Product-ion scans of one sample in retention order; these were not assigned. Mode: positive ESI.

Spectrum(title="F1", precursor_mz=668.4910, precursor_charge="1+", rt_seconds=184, mass=np.array([196.775, 307.261, 313.904, 371.226, 451.491, 482.473, 524.942, 587.625, 633.452]), abundance=np.array([1124, 558, 447, 10000, 422, 338, 372, 415, 1006]))

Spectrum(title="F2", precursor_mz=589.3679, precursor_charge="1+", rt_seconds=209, mass=np.array([166.184, 191.206, 196.781, 213.054, 256.020, 257.078, 301.104, 319.113, 329.277, 345.127, 356.879, 363.137, 386.359, 389.162, 407.166, 449.228]), abundance=np.array([290, 345, 1094, 635, 339, 862, 1487, 814, 290, 770, 295, 495, 339, 388, 10000, 361]))

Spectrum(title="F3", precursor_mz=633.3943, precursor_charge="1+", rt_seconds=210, mass=np.array([196.783, 257.077, 274.100, 276.217, 301.104, 330.136, 345.128, 357.121, 389.155, 451.192, 470.249, 514.610, 535.526]), abundance=np.array([790, 1005, 367, 339, 1170, 347, 1190, 363, 494, 10000, 359, 392, 389]))

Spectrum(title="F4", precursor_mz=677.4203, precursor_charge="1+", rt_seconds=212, mass=np.array([196.780, 230.768, 256.763, 257.079, 301.103, 315.678, 345.129, 356.989, 389.156, 451.184, 493.083, 495.218, 565.701, 580.443]), abundance=np.array([939, 604, 423, 1379, 1576, 451, 1782, 413, 1117, 591, 400, 10000, 492, 482]))

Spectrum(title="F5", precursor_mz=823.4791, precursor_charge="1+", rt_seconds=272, mass=np.array([394.234, 395.237, 412.245, 413.247, 426.261, 515.343]), abundance=np.array([3237, 414, 10000, 1133, 442, 1190]))

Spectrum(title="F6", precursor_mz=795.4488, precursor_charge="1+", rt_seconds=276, mass=np.array([222.109, 273.968, 277.348, 286.762, 330.783, 366.203, 384.214, 394.236, 412.245, 487.314, 508.236, 515.342, 550.552]), abundance=np.array([562, 583, 597, 585, 654, 3015, 8223, 2886, 10000, 1343, 546, 1401, 628]))

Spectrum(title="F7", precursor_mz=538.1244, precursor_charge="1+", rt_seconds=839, mass=np.array([135.855, 196.771, 228.078, 231.042, 289.032, 306.056, 317.024, 334.051, 404.924, 409.083]), abundance=np.array([301, 715, 303, 1749, 345, 2479, 1095, 10000, 536, 3801]))

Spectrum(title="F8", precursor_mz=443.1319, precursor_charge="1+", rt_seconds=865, mass=np.array([110.903, 126.835, 136.061, 196.775, 250.093, 252.255, 259.707, 298.095, 328.191, 328.692, 355.709, 420.087]), abundance=np.array([578, 616, 1302, 1683, 8228, 539, 586, 10000, 2374, 743, 625, 588]))

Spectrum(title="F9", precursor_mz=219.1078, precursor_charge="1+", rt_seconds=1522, mass=np.array([54.923, 60.069, 82.910, 94.877, 109.997, 123.005, 127.851, 158.114, 175.118, 196.767]), abundance=np.array([473, 521, 577, 528, 1758, 617, 554, 527, 10000, 1403]))

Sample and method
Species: Schizosaccharomyces pombe
MS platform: LTQ Orbitrap Classic (Thermo Scientific)
Sample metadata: material: cell extract
Project: MetaboLights MTBLS316 - GNPS Specific biomarkers for stochastic division patterns and starvation-induced quiescence under limited glucose levels in fission yeast
Tags: Schizosaccharomyces pombe
